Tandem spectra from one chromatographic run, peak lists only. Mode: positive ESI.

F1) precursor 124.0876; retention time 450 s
107.061:21 124.086:100

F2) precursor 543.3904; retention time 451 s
192.106:3 265.900:4 270.187:3 284.124:3 311.294:3 313.694:4 324.305:3 368.875:4 382.130:3 423.343:3 430.846:3 438.348:5 467.321:4 480.486:4 489.210:3 507.494:3 541.374:4 543.385:100

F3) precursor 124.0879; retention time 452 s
123.096:11 124.034:14 124.088:100

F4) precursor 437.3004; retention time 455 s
159.024:10 164.116:10 214.180:12 245.049:11 251.078:20 267.270:10 274.896:15 278.910:15 280.177:11 295.876:15 296.231:10 320.067:16 347.379:11 355.291:11 434.282:14 434.789:36 435.279:14 437.298:100

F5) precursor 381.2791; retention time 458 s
97.101:7 153.057:2 207.053:5 209.078:5 227.105:6 258.116:6 293.188:5 304.881:11 313.200:4 314.202:1 314.844:7 323.262:4 331.217:6 362.187:8 365.150:6 379.336:1 381.277:100

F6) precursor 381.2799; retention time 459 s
150.065:13 173.021:9 207.052:11 233.067:12 290.833:8 319.881:5 322.218:7 327.046:9 359.712:5 359.781:10 363.305:4 366.072:3 381.279:100

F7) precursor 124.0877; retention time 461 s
88.524:3 124.088:100

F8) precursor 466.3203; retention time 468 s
95.051:3 153.087:4 173.149:3 185.100:2 191.165:3 233.071:3 263.159:4 287.186:4 313.276:3 389.241:4 407.335:7 408.337:3 441.299:3 442.152:3 445.971:3 447.523:4 463.823:4 466.319:100

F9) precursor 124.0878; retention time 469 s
123.091:13 123.974:8 123.998:2 124.088:100 124.145:14

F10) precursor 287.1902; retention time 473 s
154.058:83 155.091:4 163.029:13 171.038:15 177.042:14 219.058:11 229.144:11 237.075:17 240.924:13 242.850:10 263.081:39 265.174:13 268.256:10 274.186:19 281.091:15 287.187:100

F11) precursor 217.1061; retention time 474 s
174.975:6 200.926:5 217.106:100

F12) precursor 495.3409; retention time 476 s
115.116:4 267.047:1 272.209:2 273.163:2 311.295:2 347.285:1 385.261:2 386.008:2 429.288:1 435.714:2 458.792:2 487.883:3 492.349:1 493.345:3 495.340:100

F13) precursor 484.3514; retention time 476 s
81.031:24 115.111:50 117.123:30 173.151:100 175.132:23 214.156:31 231.190:70 249.201:28 281.268:21 311.219:20 366.865:28 407.292:23 410.147:19 428.301:42 443.252:20 464.125:23 465.358:21 481.380:38

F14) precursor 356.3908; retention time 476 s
220.928:5 246.055:8 286.997:8 298.243:9 307.902:6 312.965:11 320.857:18 330.288:11 331.310:10 332.310:7 335.907:4 338.822:14 338.870:26 349.317:14 354.318:11 356.387:100

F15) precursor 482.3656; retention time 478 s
81.032:38 115.114:67 116.112:14 117.094:93 173.154:100 175.132:56 191.169:18 214.154:27 231.199:23 233.177:61 249.205:24 251.180:12 291.214:12 307.250:14 349.260:22 371.237:28 389.248:17 450.262:14

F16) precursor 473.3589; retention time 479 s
115.113:18 117.090:100 118.094:41 133.087:19 173.152:38 175.131:20 222.143:20 249.133:16 300.812:17 308.887:22 322.826:15 349.005:25 363.165:18 363.255:18 404.767:15 452.764:33 470.356:15 471.408:14

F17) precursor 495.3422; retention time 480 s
81.033:1 87.041:1 115.074:1 115.114:3 173.153:2 174.158:1 273.165:1 274.169:1 328.213:1 344.182:1 371.237:1 402.840:1 412.346:1 429.280:1 476.753:1 492.337:2 493.347:2 495.340:100

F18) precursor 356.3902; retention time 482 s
95.085:57 177.132:70 200.929:62 206.913:28 252.895:84 288.922:46 308.908:47 320.854:100 326.915:47 331.287:27 331.395:19 338.868:70 340.181:14

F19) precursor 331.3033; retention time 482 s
95.017:37 104.055:18 162.908:26 198.930:15 266.096:14 313.284:21 313.932:23 314.813:7 329.196:19 331.308:100

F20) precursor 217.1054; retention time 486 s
174.958:17 217.107:100

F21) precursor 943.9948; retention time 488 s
147.121:9 315.263:7 346.252:7 394.390:9 401.235:7 529.299:11 536.462:10 615.334:7 860.854:9 872.575:6 875.212:15 913.271:8 918.561:6 926.584:8 934.895:10 940.354:8 941.253:6 943.992:100

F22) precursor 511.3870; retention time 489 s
81.033:36 101.099:25 115.077:15 115.112:100 117.091:50 118.092:19 173.154:92 175.131:27 185.136:14 191.169:16 214.155:24 231.195:32 233.170:24 272.199:15 291.216:16 485.350:17 508.086:13 511.391:26

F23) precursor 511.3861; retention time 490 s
81.032:50 101.096:26 115.111:100 117.091:67 159.137:19 173.154:95 175.132:71 185.135:24 191.172:18 214.155:20 231.195:20 232.192:14 291.220:16 307.245:18 347.281:16 369.263:32 429.290:16 445.307:18

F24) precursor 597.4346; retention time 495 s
139.051:8 162.089:8 175.098:6 177.131:5 242.914:4 287.146:4 289.136:4 306.097:8 432.694:7 433.366:5 482.268:4 513.334:4 525.665:3 537.375:4 548.524:3 558.785:5 593.717:3 597.433:100

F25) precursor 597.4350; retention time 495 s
274.166:10 294.945:5 309.279:5 311.296:9 363.264:6 454.780:7 458.757:7 461.006:6 481.834:7 502.440:10 526.973:4 538.610:3 539.690:3 560.724:4 561.430:10 567.371:3 594.586:6 597.437:100

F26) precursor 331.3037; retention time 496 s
99.060:37 156.132:11 225.265:14 240.918:12 262.893:12 286.817:11 302.820:14 303.269:17 331.300:100

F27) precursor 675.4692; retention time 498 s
199.097:10 273.184:8 446.766:7 492.784:7 531.385:7 598.441:8 601.431:20 601.468:10 602.433:13 610.701:9 643.436:48 643.523:10 644.443:29 657.622:7 658.703:9 661.002:7 673.478:39 675.468:100

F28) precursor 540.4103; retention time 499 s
81.030:38 115.111:100 117.093:65 135.102:14 173.154:84 174.153:19 175.136:13 214.158:17 231.195:25 233.174:22 289.238:12 307.246:10 347.279:16 349.259:10 369.268:10 372.255:10 445.314:10 501.336:11

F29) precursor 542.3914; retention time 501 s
81.031:45 101.097:11 115.113:99 117.091:33 173.154:100 174.157:17 175.134:22 185.134:18 214.156:23 231.195:14 233.175:24 234.179:7 243.186:9 289.238:8 291.216:8 311.219:9 371.240:12 429.283:9

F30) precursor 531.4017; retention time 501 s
101.097:30 115.073:19 115.111:83 117.091:100 173.155:54 174.967:25 175.131:41 175.162:15 177.134:19 233.179:30 234.177:19 291.219:19 319.942:15 340.707:25 349.263:24 367.272:21 458.972:14 529.341:14

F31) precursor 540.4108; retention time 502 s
81.032:38 102.100:10 115.112:68 117.093:43 173.154:100 175.132:39 185.135:17 214.154:21 231.196:30 233.178:18 243.174:12 251.194:9 289.234:11 291.213:17 347.273:14 406.333:9 487.334:9 503.345:12

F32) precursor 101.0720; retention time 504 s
100.155:3 101.070:100 101.097:12

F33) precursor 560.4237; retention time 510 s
90.980:12 115.113:49 117.091:100 118.094:17 173.121:15 173.154:81 175.132:92 175.179:20 233.172:13 234.176:26 300.887:14 309.225:12 320.836:13 344.836:16 400.864:13 450.970:15 557.442:79 558.445:25

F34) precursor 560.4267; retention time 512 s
101.098:26 103.075:13 107.083:14 115.111:26 117.092:35 117.112:14 117.142:13 173.137:13 173.160:17 174.156:13 175.133:35 222.071:15 292.214:14 420.815:24 512.885:17 557.437:100 558.446:39 558.517:13

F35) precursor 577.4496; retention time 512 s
115.113:93 116.115:17 117.092:33 173.155:100 185.135:11 231.201:12 232.201:9 233.175:12 243.175:20 311.224:12 347.276:10 389.248:12 429.276:15 447.289:10 504.353:10 545.369:10 571.411:16 571.910:21

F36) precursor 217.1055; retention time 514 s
200.929:15 217.103:100

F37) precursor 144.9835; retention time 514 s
85.042:31 103.955:22 121.967:100 123.965:23 131.963:20 144.986:87

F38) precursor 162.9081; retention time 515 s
147.094:100 160.988:76

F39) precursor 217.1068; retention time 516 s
200.932:9 217.106:100

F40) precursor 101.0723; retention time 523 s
101.073:100 101.103:13

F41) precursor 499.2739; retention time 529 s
95.088:10 146.913:19 158.963:15 198.960:10 217.084:9 244.886:12 285.812:9 300.885:17 322.864:10 339.871:8 342.837:9 347.031:11 362.843:8 363.859:9 428.855:8 478.315:15 482.398:13 499.276:100

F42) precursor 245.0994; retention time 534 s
112.141:3 243.150:20 245.096:100

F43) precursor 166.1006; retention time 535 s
124.087:82 125.083:26 166.103:100

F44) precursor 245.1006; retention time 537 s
124.089:16 124.104:27 170.868:5 187.080:21 187.154:15 203.120:11 245.100:100

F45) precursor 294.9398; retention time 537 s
90.975:12 103.873:7 151.112:30 158.970:100 225.083:21 227.957:28 230.031:23 235.135:19 278.909:19

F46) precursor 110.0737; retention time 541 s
109.080:11 110.072:100 110.094:18 110.451:5

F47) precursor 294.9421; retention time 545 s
90.979:100 158.970:36 226.950:47 278.901:35 293.137:26

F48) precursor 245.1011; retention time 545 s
90.976:66 107.969:57 167.120:100

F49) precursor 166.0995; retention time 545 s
83.059:41 107.969:46 124.088:100 148.087:29

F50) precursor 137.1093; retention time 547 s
136.089:11 137.081:12 137.109:100

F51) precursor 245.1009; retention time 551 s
124.088:16 163.041:16 200.866:15 245.098:100

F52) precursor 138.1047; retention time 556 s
110.072:25 138.102:100

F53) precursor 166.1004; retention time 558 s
83.060:8 107.062:17 124.089:15 125.091:21 166.099:100

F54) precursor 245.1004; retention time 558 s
107.971:28 203.116:17 204.099:17 245.099:100

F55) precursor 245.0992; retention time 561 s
107.970:100 156.908:23 158.959:39 164.064:27 177.063:7 186.108:10 228.232:31

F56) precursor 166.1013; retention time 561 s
107.062:25 123.089:13 124.113:26 149.073:11 166.098:100

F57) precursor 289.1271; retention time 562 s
80.952:29 169.877:3 205.134:38 219.936:33 241.038:17 241.925:11 289.125:100

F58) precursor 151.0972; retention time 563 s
132.148:100 151.101:100

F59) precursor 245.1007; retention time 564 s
124.085:21 126.120:8 158.968:18 203.134:16 245.098:100

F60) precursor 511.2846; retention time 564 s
107.987:5 142.903:4 142.939:100 160.945:12 206.040:4 256.891:4 278.825:5 299.251:6 307.986:5 338.866:6 376.789:6 418.818:4 420.819:4 464.785:4 469.367:10 469.407:5 508.341:4 511.280:17

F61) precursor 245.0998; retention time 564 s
107.967:12 122.069:13 124.086:24 158.961:6 187.115:10 226.953:13 230.082:14 245.099:100

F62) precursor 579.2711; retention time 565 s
142.942:12 144.941:13 164.922:100 166.927:11 175.128:9 209.116:8 210.924:23 269.859:7 294.943:9 314.334:10 399.882:11 402.863:8 404.816:8 488.811:11 511.284:11 515.000:8 576.465:9 579.266:17

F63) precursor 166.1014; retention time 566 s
108.048:85 109.069:56 124.092:100 125.084:62 149.071:76 156.943:10

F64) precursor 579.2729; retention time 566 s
117.092:6 119.045:8 142.940:35 164.921:100 164.952:16 182.932:7 210.921:8 228.937:6 391.314:5 409.888:6 413.003:6 447.260:5 456.772:6 511.310:5 514.762:6 537.321:5 564.680:8 579.275:10

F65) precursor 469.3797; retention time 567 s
190.055:4 238.878:19 244.080:22 286.844:11 287.181:34 302.972:10 418.816:14 422.797:12 425.878:15 434.344:8 467.400:20 469.376:100

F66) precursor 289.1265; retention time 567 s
184.886:21 242.849:7 260.153:7 289.126:100

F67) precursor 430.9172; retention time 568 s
137.139:5 218.939:18 226.953:100 281.235:18 362.152:15 429.236:22 429.285:45

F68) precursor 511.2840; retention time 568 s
142.939:100 142.962:4 144.934:5 144.973:2 160.951:15 165.061:3 205.041:2 215.787:2 240.967:3 300.876:3 308.905:4 374.874:2 401.848:2 463.960:2 472.975:2 511.283:20

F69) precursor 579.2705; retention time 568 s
142.938:12 164.920:100 165.915:5 166.917:4 173.136:6 204.984:4 210.922:15 212.929:4 330.848:3 360.852:4 383.132:3 398.872:3 412.887:3 460.759:3 466.297:3 488.824:3 512.412:5 534.847:3

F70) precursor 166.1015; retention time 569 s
80.947:9 123.094:13 125.090:21 125.112:24 166.101:100

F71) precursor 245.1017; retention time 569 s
124.087:15 245.101:100

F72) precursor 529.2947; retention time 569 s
142.940:100 144.960:18 158.913:20 160.949:20 190.892:16 226.954:30 242.923:26 262.902:17 362.927:36 418.848:15 476.408:15 487.351:15 508.826:14 511.272:36 512.285:30 513.285:15 527.399:19 529.302:44

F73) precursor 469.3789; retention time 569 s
158.960:18 185.930:6 191.163:5 203.128:17 240.931:20 287.167:21 301.133:15 304.855:24 308.910:15 327.222:18 360.228:13 384.811:10 408.831:13 422.914:23 460.665:18 467.242:8 469.375:100

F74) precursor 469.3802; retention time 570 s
158.964:17 252.871:10 305.200:14 391.258:13 420.779:10 422.776:16 441.786:12 442.038:2 469.377:100

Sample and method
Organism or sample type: Homo sapiens
Acquired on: maXis
Run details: method: C18 reverse phase, ESI positive, maXis; clinical group: healthy; extract: ethanol-water 1:1; material: facial skin swab
Data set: Shiseido skin samples
Repository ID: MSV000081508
